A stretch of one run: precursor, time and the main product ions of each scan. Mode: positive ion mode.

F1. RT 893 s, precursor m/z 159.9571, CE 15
|mass|Int.|
|-----|-----|
|105.3369|64|
|109.0285|97|
|119.0754|100|

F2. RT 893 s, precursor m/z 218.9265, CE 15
|mass|Int.|
|-----|-----|
|118.9207|100|
|120.0410|37|
|120.0888|31|
|121.9531|28|
|128.0608|38|
|131.9180|33|
|133.9111|25|
|138.9269|38|
|142.8905|33|
|144.9704|48|
|151.0417|23|
|163.9061|42|
|166.9334|50|
|185.8919|37|

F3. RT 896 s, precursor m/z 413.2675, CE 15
|mass|Int.|
|-----|-----|
|158.9716|24|
|186.9170|100|
|232.8518|35|
|247.8240|24|
|248.8262|24|
|264.7977|23|
|266.8358|35|
|284.8068|34|
|285.7974|29|
|294.8313|42|
|309.7318|95|
|309.7978|32|
|311.8351|23|
|319.3053|47|
|335.2276|65|
|339.9208|58|
|351.7692|29|
|375.8549|34|
|398.9501|45|
|413.2667|27|

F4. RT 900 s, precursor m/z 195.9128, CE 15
|mass|Int.|
|-----|-----|
|103.9220|46|
|104.9404|46|
|107.0028|67|
|109.1028|36|
|113.9401|49|
|117.0028|42|
|117.9903|36|
|118.9229|71|
|120.9522|56|
|130.0072|98|
|133.0254|82|
|134.9236|100|
|138.9666|33|
|140.9541|35|
|143.0559|58|
|151.1028|44|
|158.0772|64|
|162.0618|78|
|167.8384|51|
|174.9555|36|
|176.9777|44|
|189.1023|53|

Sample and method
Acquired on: Waters SYNAPT G2-S
